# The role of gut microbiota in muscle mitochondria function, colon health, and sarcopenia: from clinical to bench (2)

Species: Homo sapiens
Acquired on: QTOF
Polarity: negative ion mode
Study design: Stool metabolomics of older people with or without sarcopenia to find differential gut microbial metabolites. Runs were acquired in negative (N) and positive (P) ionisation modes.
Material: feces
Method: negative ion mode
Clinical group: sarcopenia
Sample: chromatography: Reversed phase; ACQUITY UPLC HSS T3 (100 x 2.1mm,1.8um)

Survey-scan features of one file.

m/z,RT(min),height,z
511.325,7.43,6.0e2,-
359.101,7.43,4.1e2,-
511.274,7.43,3.0e2,-
454.279,7.45,1.3e3,1
783.574,7.45,1.1e3,1
449.244,7.45,8.1e2,-
529.866,7.45,3.0e2,-
171.103,7.45,2.8e2,-
487.271,7.47,4.5e2,-
523.362,7.48,2.3e2,-
469.311,7.49,2.9e2,-
170.887,7.50,7.9e2,-
101.002,7.50,3.2e2,-
523.307,7.50,2.6e2,-
738.352,7.51,4.9e2,-
711.332,7.51,4.6e2,-
471.241,7.51,3.5e2,-
650.865,7.51,2.7e2,-
448.252,7.53,3.5e2,-
500.912,7.53,3.3e2,-
554.123,7.54,8.7e2,-
473.287,7.54,8.0e2,-
516.148,7.54,3.6e2,-
476.261,7.55,1.0e3,-
552.125,7.55,8.6e2,-
454.279,7.55,8.1e2,-
573.194,7.55,4.3e2,-
487.270,7.55,3.7e2,-
197.963,7.55,2.9e2,-
132.900,7.55,2.8e2,-
211.134,7.56,3.3e2,-
434.265,7.57,1.5e3,1
488.237,7.57,1.1e3,-
436.336,7.58,1.2e3,-
195.139,7.58,6.6e2,-
499.330,7.58,5.0e2,-
119.947,7.58,3.4e2,-
395.278,7.59,6.2e2,-
239.129,7.60,1.4e3,-
141.017,7.60,1.0e3,-
441.283,7.60,3.6e2,-
270.974,7.61,3.1e2,-
171.103,7.61,2.7e2,-
377.268,7.61,3.9e2,-
493.292,7.62,2.9e2,-
447.227,7.64,9.2e2,-
430.243,7.64,8.9e2,-
509.219,7.64,7.7e2,-
468.271,7.64,5.7e2,-
227.201,7.64,4.5e2,-
493.314,7.64,4.3e2,-
471.271,7.65,1.0e3,-
485.256,7.65,8.8e2,1
495.330,7.65,8.2e2,-
801.526,7.65,5.8e2,-
571.179,7.65,5.7e2,-
552.107,7.65,5.6e2,-
550.109,7.65,5.3e2,-
550.232,7.65,4.4e2,-
403.223,7.65,3.7e2,-
497.345,7.65,2.7e2,-
449.227,7.66,5.2e2,-
141.868,7.66,3.7e2,-
97.931,7.66,3.3e2,-
553.205,7.66,3.1e2,-
537.228,7.66,3.0e2,-
222.830,7.66,2.8e2,-
471.310,7.67,1.3e3,1
197.962,7.67,4.4e2,-
487.340,7.68,4.1e2,-
471.241,7.68,3.7e2,-
137.892,7.68,3.0e2,-
673.501,7.69,9.3e2,-
146.966,7.71,1.4e3,-
283.227,7.71,1.2e3,-
201.025,7.71,5.9e2,-
446.064,7.71,4.2e2,-
408.092,7.71,9.0e2,-
410.089,7.71,7.6e2,-
451.303,7.71,6.2e2,-
675.518,7.71,4.1e2,-
449.172,7.72,1.2e3,-
427.262,7.72,1.2e3,-
454.280,7.72,4.5e2,-
444.068,7.72,4.3e2,-
293.175,7.73,4.2e2,-
499.330,7.74,7.9e2,-
500.335,7.74,4.9e2,-
210.999,7.74,3.4e2,-
437.341,7.75,1.1e3,1
430.243,7.75,6.8e2,-
436.245,7.76,5.0e2,-
119.947,7.77,3.7e2,-
539.303,7.77,2.8e2,-
493.356,7.78,1.0e3,-
494.360,7.78,7.2e2,1
197.963,7.78,2.5e2,-
423.229,7.79,7.1e2,-
474.265,7.79,4.7e2,-
469.256,7.79,3.4e2,-
420.250,7.80,6.5e2,-
523.238,7.80,4.3e2,-
178.834,7.80,3.3e2,-
311.222,7.81,3.8e2,-
222.829,7.81,3.2e2,-
241.216,7.81,7.8e2,-
471.310,7.81,5.9e2,-
210.949,7.82,6.8e2,-
216.880,7.83,1.0e3,-
349.214,7.83,4.2e2,-
243.790,7.84,5.2e2,-
241.793,7.85,7.2e2,-
634.888,7.86,3.8e2,-
390.272,7.87,5.0e2,-
425.245,7.87,4.6e2,-
101.002,7.87,3.5e2,-
418.279,7.88,6.8e2,-
417.263,7.88,5.5e2,-
183.175,7.88,5.0e2,-
355.284,7.88,3.8e2,-
415.305,7.89,8.6e2,-
391.262,7.89,7.4e2,-
650.865,7.89,3.2e2,-
331.191,7.90,4.3e2,-
138.019,7.90,2.5e2,-
351.253,7.91,1.1e3,-
211.946,7.91,7.2e2,-
414.248,7.91,6.1e2,-
387.228,7.91,4.1e2,-
449.289,7.91,2.5e2,-
315.253,7.92,7.7e2,-
210.999,7.92,2.7e2,-
227.165,7.93,1.5e3,-
198.907,7.93,5.1e2,-
173.013,7.93,3.3e2,-
474.269,7.94,6.8e2,-
473.217,7.95,6.0e2,-
488.248,7.95,4.3e2,-
447.251,7.95,3.9e2,-
172.884,7.96,5.1e2,-
241.216,7.98,1.1e3,-
523.238,7.98,9.8e2,-
519.367,7.98,6.5e2,-
496.220,7.98,4.8e2,-
520.263,7.98,3.6e2,-
277.770,7.98,3.2e2,-
538.186,7.99,1.3e3,1
877.528,7.99,6.7e2,-
311.222,7.99,3.9e2,-
536.228,7.99,3.1e2,-
770.861,8.00,3.2e2,-
391.284,8.01,1.3e3,-
427.262,8.01,4.1e2,-
451.305,8.01,9.0e2,-
471.295,8.01,4.0e2,-
60.988,8.02,2.7e2,-
284.931,8.03,3.0e2,-
145.865,8.04,3.3e2,-
768.861,8.04,3.2e2,-
101.002,8.06,3.6e2,-
457.307,8.06,1.3e3,1
218.876,8.06,7.2e2,-
490.264,8.06,5.2e2,-
255.196,8.08,3.4e2,-
197.906,8.09,1.1e3,-
537.326,8.09,4.5e2,-
279.767,8.09,2.7e2,-
197.962,8.10,4.0e2,-
770.862,8.10,3.2e2,-
119.947,8.10,3.0e2,-
176.837,8.10,3.6e2,-
499.308,8.12,5.7e2,-
101.002,8.12,3.5e2,-
558.210,8.13,3.7e2,-
520.264,8.14,7.8e2,-
351.230,8.14,5.4e2,-
578.178,8.14,3.5e2,-
378.248,8.15,9.5e2,-
899.511,8.15,9.4e2,1
536.228,8.15,7.7e2,-
496.220,8.15,6.6e2,-
501.256,8.15,5.5e2,-
196.038,8.15,5.2e2,-
602.199,8.16,3.1e2,-
474.269,8.17,6.2e2,-
210.999,8.18,2.8e2,-
160.935,8.19,3.7e2,-
245.895,8.20,1.5e3,-
511.309,8.20,4.7e2,-
201.905,8.20,3.3e2,-
277.770,8.20,2.6e2,-
523.308,8.20,5.5e2,-
199.170,8.21,4.0e2,-
219.845,8.22,8.9e2,-
199.902,8.22,5.4e2,-
509.292,8.22,4.7e2,-
198.907,8.22,4.2e2,-
145.864,8.22,3.3e2,-
514.336,8.22,3.0e2,-
225.926,8.23,1.1e3,-
195.932,8.24,4.6e2,-
257.211,8.24,3.2e2,-
143.868,8.24,2.8e2,-
436.280,8.25,5.8e2,-
285.207,8.25,4.4e2,-
159.939,8.25,3.3e2,-
270.974,8.25,3.0e2,-
463.245,8.25,8.6e2,-
634.888,8.25,4.0e2,-
465.244,8.25,3.7e2,-
473.286,8.26,6.5e2,-
389.245,8.26,6.0e2,-
416.263,8.26,4.4e2,-
284.931,8.26,2.9e2,-
523.362,8.27,3.6e2,-
1038.527,8.27,3.5e2,-
477.320,8.27,3.2e2,-
549.273,8.27,2.6e2,-
531.202,8.28,4.3e2,-
555.221,8.28,4.2e2,-
516.147,8.28,3.8e2,-
511.233,8.28,3.8e2,-
576.187,8.29,9.7e2,-
552.125,8.29,8.0e2,-
554.122,8.29,8.0e2,-
573.195,8.29,6.1e2,-
405.240,8.29,4.6e2,-
505.277,8.29,3.2e2,-
635.486,8.29,2.9e2,-
826.556,8.30,6.6e2,1
101.925,8.30,3.6e2,-
432.259,8.30,7.6e2,-
869.538,8.31,7.4e2,1
519.244,8.31,6.6e2,-
781.559,8.32,8.3e2,1
893.587,8.32,2.5e2,-
768.861,8.33,3.3e2,-
859.606,8.33,2.9e2,-
599.176,8.34,4.2e2,-
597.176,8.34,3.9e2,-
896.664,8.35,9.1e2,-
534.303,8.35,8.6e2,-
895.661,8.35,7.3e2,-
534.266,8.35,7.1e2,-
535.307,8.35,5.0e2,-
378.249,8.35,7.5e2,-
351.229,8.35,6.5e2,-
498.324,8.35,6.1e2,-
519.340,8.35,3.4e2,-
171.139,8.36,1.1e3,-
435.329,8.36,1.0e3,-
518.337,8.36,5.4e2,-
576.254,8.36,3.5e2,-
494.294,8.37,6.2e2,-
495.301,8.37,3.5e2,-
197.770,8.38,2.7e2,-
557.440,8.40,9.4e2,-
343.247,8.40,5.0e2,-
176.837,8.40,2.9e2,-
204.971,8.40,2.7e2,-
222.952,8.41,9.2e2,-
255.821,8.41,4.5e2,-
490.264,8.41,3.9e2,-
229.181,8.41,3.8e2,-
476.276,8.42,7.5e2,-
160.935,8.42,3.2e2,-
225.926,8.43,8.6e2,-
172.884,8.43,3.3e2,-
495.367,8.43,2.9e2,-
201.025,8.44,6.3e2,-
219.845,8.44,6.0e2,-
211.946,8.44,4.5e2,-
770.861,8.44,3.4e2,-
383.327,8.44,3.1e2,-
218.876,8.45,5.3e2,-
198.907,8.45,4.1e2,-
114.949,8.45,3.1e2,-
485.325,8.46,5.9e2,-
433.331,8.46,5.5e2,-
507.244,8.46,4.7e2,-
243.790,8.46,3.4e2,-
255.232,8.47,4.1e2,-
522.191,8.48,5.6e2,-
363.211,8.48,5.6e2,-
343.247,8.49,6.9e2,-
576.302,8.50,5.2e2,-
549.282,8.50,4.7e2,-
573.327,8.50,4.5e2,-
199.902,8.50,3.4e2,-
257.819,8.51,5.0e2,-
513.323,8.51,5.0e2,-
270.974,8.51,2.6e2,-
244.199,8.52,4.6e2,-
464.277,8.53,4.3e2,-
411.274,8.54,1.4e3,-
387.229,8.54,1.3e3,-
389.227,8.54,5.4e2,-
192.958,8.54,5.3e2,-
195.933,8.54,4.6e2,-
216.880,8.55,7.1e2,-
241.793,8.55,5.4e2,-
524.301,8.55,2.6e2,-
245.895,8.56,1.3e3,-
552.202,8.56,5.6e2,-
523.307,8.56,3.4e2,-
136.867,8.57,3.1e2,-
143.991,8.57,2.8e2,-
241.180,8.58,8.7e2,-
102.924,8.58,3.0e2,-
221.842,8.59,3.4e2,-
197.906,8.60,8.5e2,-
170.887,8.60,4.5e2,-
770.861,8.60,3.3e2,-
60.988,8.60,2.6e2,-
210.999,8.61,3.4e2,-
415.279,8.62,5.3e2,-
119.947,8.63,2.7e2,-
271.227,8.64,3.9e2,-
495.367,8.64,3.7e2,-
471.323,8.64,3.1e2,-
487.317,8.65,4.9e2,-
511.363,8.65,4.8e2,-
435.249,8.65,3.5e2,-
565.333,8.65,4.6e2,-
472.253,8.67,1.3e3,-
510.235,8.67,4.9e2,-
78.959,8.67,3.3e2,-
927.542,8.68,9.3e2,1
534.279,8.68,6.2e2,-
453.165,8.68,4.6e2,-
515.273,8.68,4.5e2,-
196.038,8.68,4.0e2,-
550.244,8.69,5.5e2,-
255.196,8.70,5.4e2,-
456.258,8.70,4.3e2,-
160.936,8.71,3.5e2,-
500.913,8.71,2.9e2,-
373.273,8.72,3.1e2,-
102.924,8.73,3.1e2,-
201.802,8.74,4.0e2,-
429.240,8.74,3.1e2,-
548.206,8.76,4.4e2,-
295.227,8.78,1.2e3,-
141.017,8.78,9.4e2,-
271.227,8.78,9.1e2,-
210.949,8.78,3.3e2,-
199.902,8.78,3.0e2,-
347.259,8.79,8.1e2,-
197.190,8.79,3.9e2,-
513.324,8.79,3.3e2,-
478.291,8.79,4.4e2,-
241.793,8.79,3.2e2,-
170.887,8.79,3.1e2,-
225.926,8.80,6.7e2,-
101.002,8.80,5.6e2,-
218.876,8.80,3.7e2,-
537.323,8.81,5.9e2,-
213.186,8.82,3.6e2,-
192.958,8.82,3.5e2,-
433.270,8.84,3.3e2,-
472.253,8.84,4.1e2,-
533.257,8.84,2.8e2,-
285.242,8.86,1.4e3,-
410.107,8.86,5.0e2,-
485.419,8.86,3.6e2,-
412.104,8.86,3.3e2,-
445.235,8.86,2.8e2,-
373.273,8.86,2.6e2,-
132.900,8.87,1.2e3,-
351.253,8.88,8.0e2,-
195.933,8.88,3.1e2,-
226.978,8.89,3.1e2,-
138.019,8.91,3.0e2,-
146.966,8.94,1.3e3,-
455.246,8.94,7.1e2,-
284.931,8.94,4.5e2,-
983.989,8.94,3.1e2,-
210.949,8.94,2.9e2,-
204.970,8.95,3.5e2,-
241.793,8.96,3.9e2,-
578.217,8.98,6.6e2,-
355.262,8.98,5.3e2,-
563.270,8.98,4.5e2,-
281.247,8.99,4.4e2,-
170.888,8.99,3.0e2,-
160.935,9.00,3.5e2,-
466.302,9.00,3.0e2,-
243.195,9.01,6.0e2,-
770.861,9.01,4.1e2,-
195.933,9.01,2.3e2,-
536.206,9.02,1.1e3,1
521.259,9.02,6.1e2,-
216.880,9.02,5.0e2,-
271.227,9.04,1.1e3,-
200.173,9.04,3.4e2,-
431.255,9.05,1.3e3,1
114.949,9.05,3.6e2,-
458.274,9.06,1.3e3,-
566.217,9.06,4.3e2,-
429.296,9.06,4.0e2,-
